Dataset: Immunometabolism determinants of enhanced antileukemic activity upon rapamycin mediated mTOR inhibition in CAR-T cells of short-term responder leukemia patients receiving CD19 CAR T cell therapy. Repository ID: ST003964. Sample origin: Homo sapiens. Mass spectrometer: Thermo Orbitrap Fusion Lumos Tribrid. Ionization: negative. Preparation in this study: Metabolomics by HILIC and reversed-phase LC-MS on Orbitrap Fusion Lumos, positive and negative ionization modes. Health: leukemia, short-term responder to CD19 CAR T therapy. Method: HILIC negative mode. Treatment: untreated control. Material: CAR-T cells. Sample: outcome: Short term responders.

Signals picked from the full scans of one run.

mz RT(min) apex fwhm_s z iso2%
158.9313 5.12 4.2e4 5 - -
116.9237 5.12 4.1e4 10 - -
134.0611 5.13 1.3e5 25 - -
98.9756 5.13 5.1e4 6 - -
163.9415 5.13 5.1e4 36 - -
91.0302 5.13 4.3e4 6 - -
287.9697 5.17 7.1e4 17 - -
287.9794 5.18 2.9e5 70 - -
116.9336 5.18 8.2e4 5 - -
136.0405 5.19 4.3e4 127 - -
288.9885 5.20 1.0e5 9 - -
774.5453 5.21 2.8e5 18 1 -
112.9929 5.21 4.8e4 12 - -
122.0788 5.21 4.4e4 8 - -
120.0569 5.22 1.3e5 31 - -
773.5333 5.22 7.4e4 12 - -
123.0873 5.24 4.1e5 71 - -
778.5754 5.25 1.5e5 15 1 -
772.5301 5.26 1.3e5 15 - -
760.5300 5.29 4.2e4 12 - -
124.9715 5.33 4.6e5 132 - -
115.0401 5.33 4.2e5 14 - -
776.5607 5.33 2.5e5 18 1 -
112.9899 5.33 9.4e4 21 - -
116.9339 5.33 8.5e4 13 - -
158.9468 5.33 4.4e4 16 - -
748.5295 5.34 4.6e5 28 1 -
288.9885 5.35 1.2e5 6 - -
147.0121 5.36 5.0e4 45 - -
114.9206 5.36 4.6e4 10 - -
303.0834 5.36 4.4e4 14 - -
160.9374 5.37 1.4e5 25 - -
279.0390 5.38 6.6e4 16 - -
245.0779 5.39 9.0e4 14 - -
306.0581 5.39 5.0e4 15 - -
243.0623 5.40 5.1e5 14 1 -
746.5146 5.40 3.4e5 17 1 -
736.5300 5.40 7.7e4 15 1 -
153.9816 5.42 8.5e4 33 - -
112.9816 5.43 6.6e4 5 - -
122.9705 5.43 6.5e4 74 - -
95.0251 5.45 2.0e5 113 - -
124.9799 5.45 8.4e4 103 - -
366.1536 5.45 5.5e4 14 - -
115.0401 5.46 4.5e5 10 - -
124.0882 5.46 1.1e5 40 - -
326.1108 5.46 8.2e4 16 - -
291.0387 5.46 5.2e4 37 - -
122.0880 5.47 8.5e4 33 - -
160.9373 5.48 1.1e5 3 - -
122.0787 5.48 6.9e4 11 - -
371.0661 5.49 6.5e4 116 - -
351.0646 5.50 1.3e5 33 1 -
290.0369 5.51 3.5e5 37 - -
121.0778 5.51 2.8e5 57 - -
298.0471 5.51 5.0e4 112 - -
116.9340 5.52 8.8e4 8 - -
287.9698 5.52 6.7e4 24 - -
115.0401 5.53 4.7e5 3 - -
145.0507 5.53 1.2e5 157 - -
260.1190 5.56 5.7e4 35 - -
160.9373 5.57 1.3e5 13 - -
313.1275 5.57 8.2e4 25 - -
116.9338 5.57 7.9e4 3 - -
122.0786 5.57 7.4e4 6 - -
112.9810 5.57 6.4e4 10 - -
115.0401 5.60 4.2e5 107 - -
123.9791 5.60 2.3e5 127 - -
752.5599 5.60 2.0e5 32 1 -
720.4990 5.60 5.0e4 18 - -
96.9765 5.60 4.1e4 137 - -
341.9661 5.61 1.6e5 143 - -
780.5919 5.61 5.2e4 17 - -
246.9841 5.62 4.2e4 35 - -
92.0255 5.64 1.2e5 16 - -
288.9886 5.64 1.2e5 13 - -
122.9810 5.68 8.6e4 45 - -
136.0283 5.68 5.3e4 15 - -
122.9779 5.69 1.1e5 44 - -
160.9370 5.74 1.0e5 5 - -
112.9899 5.74 1.0e5 21 - -
114.9204 5.74 4.2e4 10 - -
112.9892 5.76 1.0e5 10 - -
122.9802 5.76 8.9e4 45 - -
726.5446 5.77 1.3e5 21 - -
791.5439 5.77 8.8e4 15 - -
72.0091 5.78 6.8e4 80 - -
257.1032 5.78 4.4e4 23 - -
287.9794 5.79 2.5e5 8 - -
728.5609 5.80 1.6e5 22 1 -
788.5252 5.80 8.5e4 10 - -
123.0563 5.80 4.3e4 120 - -
123.0873 5.81 3.2e5 13 - -
200.0023 5.81 1.1e5 32 - -
727.5487 5.82 5.2e4 23 - -
790.5401 5.83 1.8e5 14 - -
407.1691 5.84 4.1e4 76 - -
724.5282 5.84 2.4e5 31 1 -
288.0093 5.84 1.1e5 6 - -
288.0240 5.84 4.7e4 16 - -
144.0302 5.85 1.7e5 73 - -
226.0124 5.85 8.9e4 32 - -
123.9751 5.85 8.3e4 98 - -
779.6010 5.85 5.8e4 12 - -
158.9468 5.85 4.4e4 20 - -
789.5287 5.85 4.1e4 10 - -
112.9899 5.86 9.1e4 14 - -
123.0199 5.86 6.9e4 61 - -
776.5828 5.86 5.8e4 27 - -
288.0293 5.88 4.1e4 8 - -
764.5252 5.89 3.1e5 14 1 -
790.5611 5.89 2.6e5 13 1 -
794.5747 5.89 1.7e5 16 1 -
778.5976 5.89 1.4e5 10 - -
247.8429 5.91 4.4e4 58 - -
122.9715 5.92 4.3e4 5 - -
140.9863 5.93 4.6e5 136 - -
144.9918 5.93 4.4e4 83 - -
700.5296 5.94 4.9e5 18 1 -
698.5141 5.94 8.7e4 18 - -
114.9206 5.95 4.9e4 13 - -
112.9808 5.97 6.2e4 5 - -
288.0239 5.97 4.8e4 52 - -
112.9930 5.97 4.1e4 11 - -
113.0357 5.99 4.3e4 217 - -
112.9898 6.01 1.0e5 24 - -
763.5131 6.01 4.9e4 11 - -
114.9205 6.02 4.8e4 10 - -
129.0557 6.04 4.0e5 118 - -
762.5093 6.04 9.0e4 15 - -
205.0288 6.04 6.6e4 38 - -
462.1357 6.04 4.4e4 9 - -
116.9339 6.05 9.8e4 35 - -
166.0442 6.05 4.2e4 7 - -
287.9793 6.07 2.2e5 11 - -
166.0146 6.07 4.2e4 89 - -
778.5612 6.08 9.8e4 11 - -
210.8841 6.08 4.3e4 12 - -
150.0019 6.08 4.1e4 18 - -
750.5667 6.09 1.1e5 12 - -
730.5760 6.09 6.3e4 25 - -
154.0986 6.10 1.4e5 301 - -
288.0094 6.10 9.0e4 7 - -
100.9259 6.10 4.5e4 72 - -
779.5643 6.10 4.3e4 9 - -
165.0768 6.11 2.0e5 17 - -
112.9895 6.12 1.2e5 15 - -
127.0765 6.12 4.2e4 78 - -
182.9975 6.13 4.2e4 5 - -
738.5092 6.14 2.1e5 15 - -
245.8449 6.14 4.5e4 22 - -
152.0023 6.15 6.0e4 28 - -
283.2460 6.15 4.5e4 150 - -
764.5454 6.18 4.3e5 11 1 -
768.5534 6.18 3.1e5 29 1 -
770.5699 6.18 1.6e5 19 1 -
739.5125 6.18 9.1e4 15 - -
672.4984 6.18 8.2e4 21 1 -
756.5557 6.18 4.5e4 16 - -
253.0314 6.18 4.3e4 42 - -
179.9973 6.19 2.1e5 29 - -
98.9491 6.19 4.8e4 78 - -
674.5130 6.19 4.5e4 20 - -
116.9339 6.20 9.4e4 22 - -
229.1083 6.24 5.1e4 276 - -
474.9644 6.28 1.1e5 327 - -
112.9899 6.28 9.1e4 18 - -
158.9467 6.28 4.9e4 25 - -
129.0306 6.31 5.3e4 96 - -
702.5452 6.34 1.6e5 22 - -
160.9355 6.34 1.4e5 64 - -
112.9897 6.34 9.8e4 17 - -
329.1524 6.37 4.4e4 41 - -
740.5249 6.40 2.1e5 17 1 -
703.5488 6.40 6.7e4 22 - -
288.0095 6.41 8.1e4 12 - -
242.9947 6.41 5.6e4 123 - -
114.9206 6.41 4.2e4 8 - -
93.0095 6.42 5.0e5 2 - -
122.9810 6.42 4.6e4 11 - -
158.9467 6.45 4.5e4 5 - -
160.9374 6.47 1.3e5 54 - -
255.9681 6.48 2.6e5 37 - -
728.5250 6.48 4.6e4 14 - -
88.0151 6.48 4.6e4 81 - -
278.1762 6.49 4.5e4 78 - -
234.1581 6.49 4.2e4 73 - -
287.9793 6.50 2.4e5 60 - -
114.9206 6.50 5.0e4 8 - -
730.5403 6.52 1.0e5 17 1 -
103.0401 6.54 2.9e5 53 - -
116.9338 6.54 8.9e4 2 - -
112.9899 6.55 9.6e4 18 - -
251.0787 6.57 5.2e4 20 - -
88.0121 6.59 1.7e5 69 - -
180.0417 6.59 5.6e4 87 - -
277.1446 6.60 4.2e4 77 - -
87.0113 6.61 6.6e4 20 - -
213.1860 6.61 4.7e4 235 - -
114.9206 6.61 4.4e4 5 - -
247.8429 6.64 4.9e4 55 - -
283.2828 6.64 4.1e4 39 - -
169.0118 6.65 1.2e5 38 - -
215.0020 6.65 1.1e5 38 - -
288.0095 6.65 7.7e4 24 - -
116.9339 6.68 9.6e4 14 - -
715.5125 6.68 5.9e4 20 - -
212.0023 6.68 5.7e4 32 - -
236.0964 6.68 7.5e4 72 - -
114.9205 6.69 4.1e4 4 - -
714.5090 6.70 1.6e5 21 - -
265.0566 6.70 1.6e5 39 - -
217.0119 6.73 4.2e4 192 - -
96.0091 6.74 5.6e4 108 - -
126.9050 6.74 4.9e4 75 - -
257.1031 6.74 4.4e4 90 - -
213.0768 6.76 5.7e4 43 - -
138.9876 6.76 4.7e4 96 - -
245.8449 6.76 4.4e4 41 - -
112.9810 6.77 6.5e4 5 - -
114.9205 6.77 4.5e4 14 - -
323.9612 6.79 7.7e4 75 - -
136.8917 6.79 4.9e4 44 - -
325.1663 6.80 5.1e4 127 - -
267.0905 6.81 1.7e5 115 - -
379.2521 6.81 1.0e5 69 - -
341.2697 6.81 5.4e4 88 - -
171.9864 6.81 4.2e4 34 - -
209.0455 6.81 1.5e5 29 - -
116.9338 6.81 9.8e4 6 - -
356.1716 6.81 9.6e4 71 - -
285.8879 6.81 6.1e4 60 - -
244.9759 6.81 4.7e4 70 - -
216.8537 6.82 4.2e4 57 - -
134.8947 6.83 1.4e5 57 - -
112.9810 6.83 7.2e4 3 - -
121.0295 6.84 4.5e5 142 - -
160.9374 6.84 9.0e4 24 - -
116.9249 6.84 4.2e4 6 - -
452.4114 6.85 4.2e4 55 - -
264.9402 6.86 5.6e4 83 - -
254.9610 6.87 4.9e4 30 - -
201.9061 6.87 4.8e4 68 - -
223.0207 6.88 4.2e4 48 - -
365.2674 6.90 1.4e5 53 1 -
112.9899 6.90 1.1e5 19 - -
351.2205 6.90 5.0e4 84 - -
224.0929 6.90 4.2e4 70 - -
214.8326 6.90 4.1e4 35 - -
116.9339 6.91 1.1e5 9 - -
242.1035 6.91 7.9e4 92 - -
139.0149 6.91 6.9e4 105 - -
345.9999 6.91 5.8e4 46 - -
327.1637 6.91 4.2e4 38 - -
375.1791 6.92 1.1e5 36 - -
327.1805 6.92 1.1e5 82 - -
688.4935 6.92 9.5e4 21 1 -
690.5084 6.92 7.6e4 13 - -
156.0052 6.92 4.8e4 90 - -
119.9470 6.92 9.1e4 70 - -
142.0203 6.92 9.0e4 104 - -
268.1303 6.92 8.1e4 85 - -
225.0077 6.92 4.2e4 223 - -
215.0144 6.93 2.1e5 72 - -
241.9963 6.93 1.4e5 121 - -
118.0227 6.93 5.4e4 54 - -
311.2230 6.93 4.4e4 88 - -
341.1794 6.93 4.4e4 80 - -
260.0710 6.94 3.0e5 133 1 -
256.9610 6.94 9.1e4 38 - -
197.0932 6.94 7.3e4 96 - -
87.0116 6.94 6.3e4 6 - -
173.0455 6.94 6.2e4 319 - -
126.0560 6.94 4.3e4 246 - -
337.2363 6.95 1.0e5 28 - -
471.2238 6.95 5.6e4 44 - -
248.0801 6.95 5.4e4 42 - -
209.1547 6.95 4.6e4 239 - -
214.1449 6.95 4.3e4 85 - -
378.1537 6.95 4.1e4 49 - -
405.2681 6.96 5.1e4 84 - -
196.9944 6.97 1.7e5 148 - -
285.9790 6.97 1.3e5 49 - -
111.0313 6.97 5.6e4 121 - -
121.0139 6.97 5.5e4 88 - -
295.0854 6.97 5.2e4 86 - -
271.1915 6.97 4.5e4 70 - -
116.9725 6.98 8.1e4 49 - -
278.1848 6.98 4.4e4 53 - -
157.0619 7.00 3.1e5 31 - -
87.0114 7.00 6.6e4 6 - -
162.0421 7.00 6.1e4 40 - -
110.0248 7.01 1.1e5 113 - -
763.5949 7.01 5.8e4 29 - -
109.0408 7.02 1.6e5 95 - -
112.9898 7.02 1.0e5 16 - -
112.9895 7.02 8.7e4 24 - -
133.0506 7.02 6.0e4 95 - -
177.0405 7.03 4.6e5 57 1 -
129.0193 7.03 3.9e5 67 - -
265.0749 7.03 2.2e5 110 - -
221.0307 7.03 7.6e4 123 - -
485.0003 7.03 5.8e4 91 - -
97.0295 7.04 8.5e4 63 - -
288.0096 7.04 5.4e4 8 - -
114.9363 7.05 2.6e5 176 - -
71.0138 7.05 1.1e5 60 - -
125.0356 7.07 4.5e4 184 - -
86.0248 7.09 1.0e5 59 - -
156.9909 7.11 1.4e5 106 - -
143.0462 7.12 7.0e4 59 - -
213.0171 7.13 3.4e5 67 - -
237.0617 7.13 8.0e4 54 - -
112.9900 7.14 7.4e4 23 - -
187.1340 7.16 4.4e4 21 - -
111.0088 7.17 1.2e5 58 - -
113.0244 7.18 2.0e5 64 - -
100.0122 7.18 4.1e4 46 - -
147.0299 7.20 5.1e4 54 - -
142.0228 7.21 5.6e4 43 - -
762.5863 7.22 1.3e5 26 - -
143.9914 7.22 1.1e5 85 - -
95.0139 7.22 6.0e4 51 - -
112.9810 7.23 4.8e4 5 - -
288.0095 7.24 4.9e4 7 - -
761.5830 7.26 2.4e5 28 - -
160.0333 7.26 5.4e4 52 - -
160.9374 7.27 5.9e4 15 - -
292.9918 7.27 5.3e4 27 - -
112.0040 7.28 4.2e4 9 - -
175.9812 7.28 4.1e4 51 - -
231.9785 7.29 8.0e4 37 - -
243.9682 7.29 7.2e4 27 - -
267.9344 7.29 5.7e4 31 - -
244.9653 7.31 2.7e5 27 - -
116.9344 7.31 1.0e5 13 - -
764.5572 7.31 4.1e4 22 - -
291.9887 7.32 5.1e5 30 - -
232.9755 7.32 9.9e4 39 - -
236.0777 7.32 5.6e4 45 - -
225.9512 7.32 1.4e5 21 - -
217.9604 7.32 1.3e5 25 - -
206.9389 7.32 4.9e4 3 - -
105.0194 7.32 4.3e4 41 - -
201.0255 7.33 2.5e5 34 - -
223.9543 7.33 2.5e5 20 - -
227.9500 7.33 9.3e4 18 - -
202.0264 7.33 6.5e4 20 - -
218.9221 7.34 5.1e4 25 - -
216.9251 7.34 5.0e4 27 - -
241.9682 7.34 5.0e4 41 - -
203.0231 7.34 4.5e4 27 - -
236.9713 7.35 4.3e5 32 - -
243.9440 7.35 4.6e4 21 - -
240.0362 7.36 2.1e5 53 - -
276.9364 7.37 1.2e5 28 - -
220.9960 7.37 4.9e4 38 - -
87.0114 7.38 4.4e4 20 - -
236.9923 7.38 4.2e4 28 - -
197.8522 7.39 2.7e5 31 - -
195.8552 7.39 2.2e5 31 - -
168.8362 7.39 1.3e5 39 - -
291.0333 7.39 1.1e5 43 - -
237.9502 7.39 9.3e4 43 - -
278.9333 7.39 7.6e4 28 - -
280.9321 7.39 5.7e4 27 - -
299.0062 7.40 7.4e4 39 - -
238.9689 7.40 6.6e4 27 - -
219.9559 7.40 5.1e4 19 - -
222.8742 7.40 4.3e4 25 - -
112.0041 7.40 4.1e4 70 - -
118.9183 7.42 1.2e5 45 - -
172.8305 7.42 1.2e5 40 - -
235.9735 7.42 4.6e4 42 - -
219.9776 7.43 1.7e5 38 - -
224.8712 7.43 4.3e4 13 - -
201.8478 7.44 6.2e4 32 - -
112.9894 7.44 5.9e4 38 - -
170.8333 7.45 1.9e5 39 - -
239.9702 7.46 1.3e5 43 - -
112.9903 7.46 5.4e4 44 - -
160.9373 7.47 4.8e4 4 - -
199.8499 7.48 1.4e5 31 - -
226.9785 7.49 5.3e4 57 - -
146.9660 7.50 4.9e5 47 - -
216.8803 7.50 5.0e4 32 - -
124.9840 7.51 1.0e5 39 - -
245.8948 7.53 9.0e4 29 - -
192.9586 7.53 7.2e4 41 - -
174.8286 7.53 4.6e4 37 - -
253.0315 7.53 4.3e4 40 - -
243.8993 7.54 2.1e5 34 - -
161.9136 7.57 1.2e5 58 - -
116.9344 7.60 9.2e4 11 - -
160.9375 7.60 4.7e4 19 - -
757.5517 7.62 5.2e4 10 - -
498.2903 7.62 4.5e4 10 - -
723.4988 7.62 4.4e4 20 1 -
225.9267 7.64 7.1e4 29 - -
315.0262 7.64 4.3e4 9 - -
